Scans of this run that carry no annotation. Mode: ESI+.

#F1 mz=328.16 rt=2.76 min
133.09,7
143.06,9
146.06,7
157.11,8
161.06,7
195.08,7
198.09,9
212.07,7
213.08,8
224.11,7
226.09,7
227.07,13
228.08,7
232.04,10
235.07,11
238.13,7
250.92,7
253.11,16
254.11,9
255.10,7
265.97,8
268.13,14
269.11,12
281.23,9
285.29,12
299.01,10
301.88,9
303.29,8
305.89,8
307.31,7
310.14,48
311.16,8
319.53,9
322.21,7
325.40,9
328.15,100

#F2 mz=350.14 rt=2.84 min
139.46,9
188.51,7
238.06,5
253.11,7
255.11,5
269.03,7
282.87,7
310.14,5
350.13,100
350.18,7

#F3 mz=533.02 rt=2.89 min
46.08,6
57.66,4
75.10,4
133.06,4
146.90,4
153.34,4
156.01,4
164.05,8
179.07,21
180.08,11
181.10,4
190.09,4
206.07,5
216.14,5
221.05,4
224.05,5
241.04,8
242.04,5
256.02,5
267.87,5
276.58,4
276.74,5
277.11,29
277.15,3
278.00,100
278.11,13
279.00,20
279.12,8
279.51,4
280.00,8
281.00,4
282.02,5
312.97,4
405.24,4
438.84,5
481.90,4

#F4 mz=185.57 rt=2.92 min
97.97,5
99.97,4
115.96,5
121.06,4
123.08,5
134.53,5
139.07,4
139.99,4
142.97,6
143.94,5
145.10,7
145.95,4
154.04,4
154.06,4
156.07,4
158.95,5
163.06,4
163.11,4
164.06,5
172.10,4
173.05,4
173.45,6
176.07,4
176.57,35
177.04,4
177.07,10
177.09,7
177.56,6
178.07,4
180.08,4
185.57,100

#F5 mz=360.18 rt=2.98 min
169.08,1
185.07,1
202.05,1
203.06,2
204.07,4
205.07,1
216.07,1
217.08,1
217.11,1
219.09,1
229.08,1
229.11,1
230.08,1
231.09,2
243.10,1
245.11,13
246.11,3
257.11,2
271.12,1
283.12,2
285.13,1
286.10,3
288.15,1
299.16,1
314.17,4
314.20,1
315.17,1
316.18,27
317.19,6
340.15,5
341.15,1
342.16,6
343.15,4
344.15,1
358.16,33
360.17,100

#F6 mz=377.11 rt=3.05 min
175.05,3
203.06,3
210.03,4
212.01,2
215.06,3
218.02,3
224.02,4
238.03,15
239.06,3
240.03,4
243.09,4
251.04,3
255.09,3
257.11,3
263.04,2
264.04,3
264.09,3
265.05,11
267.05,3
271.06,2
279.07,21
280.08,7
281.07,9
282.07,3
291.04,4
292.08,8
309.04,4
323.06,9
324.06,4
325.06,5
333.12,18
335.11,6
340.15,3
358.16,6
360.17,5
377.11,100

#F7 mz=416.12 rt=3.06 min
107.97,8
162.03,6
199.03,8
201.14,7
255.09,6
281.02,7
285.91,7
331.90,8
377.13,6
395.99,8
396.10,5
407.76,7
413.16,6
414.27,7
416.12,100

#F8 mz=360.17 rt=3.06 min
64.77,6
95.61,7
105.11,5
124.65,6
131.93,6
135.05,6
163.63,5
174.06,6
203.06,18
205.09,6
216.63,5
217.08,8
222.13,7
226.09,7
229.09,5
231.10,11
243.09,7
245.11,35
254.05,7
257.11,6
269.21,6
314.17,6
316.18,29
317.19,13
319.18,13
320.09,6
322.52,7
323.44,6
327.12,5
329.13,5
340.15,7
343.16,9
358.16,61
360.13,7
360.17,100
360.22,6

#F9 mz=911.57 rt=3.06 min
77.23,5
297.20,5
298.20,5
319.18,100
319.64,4
320.18,11
321.19,5
337.19,16
338.18,5
431.57,5
438.09,7
439.12,5
440.09,5
615.36,69
616.08,5
616.37,24
617.37,15
757.43,7
811.41,4
838.92,4
849.19,4
884.54,5

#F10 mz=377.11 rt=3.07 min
133.98,5
135.00,5
159.12,4
183.37,5
203.07,4
204.07,4
210.04,6
218.02,6
224.02,5
225.02,6
235.53,5
238.03,14
240.03,7
241.03,5
243.08,4
244.13,4
263.04,5
264.08,6
265.05,12
268.05,5
279.07,22
281.07,9
287.60,5
291.07,7
292.08,17
323.06,10
325.06,6
333.11,17
334.12,10
335.11,9
358.15,5
360.18,14
361.18,6
376.86,4
377.11,100
377.16,7

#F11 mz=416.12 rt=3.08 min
145.10,5
242.32,5
264.92,5
332.99,5
396.15,5
402.18,8
407.62,5
416.11,100
416.16,4

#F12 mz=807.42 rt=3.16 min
173.14,11
188.07,4
221.14,7
297.20,6
349.63,7
375.21,9
376.20,4
377.22,6
393.21,5
394.24,5
408.96,6
415.20,100
416.20,34
416.28,5
417.20,6
418.21,5
751.73,6
765.69,5
788.37,7

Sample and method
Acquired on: maXis
Study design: A reference library of FDA-approved and NIH clinical collection drugs dissolved in DMSO was analysed by LC-MS/MS to build spectral library entries. Each run holds pooled compounds from plate wells, so there is no biological comparison.
Preparation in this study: Compounds in DMSO at 10 mM, pooled from plate wells, analysed by LC-MS/MS on a maXis qTOF.
Run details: run type: standard; extract: DMSO; material: pooled drug library compounds in DMSO
Data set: FDA(Selleckchemicals) NIHcollectionIandII
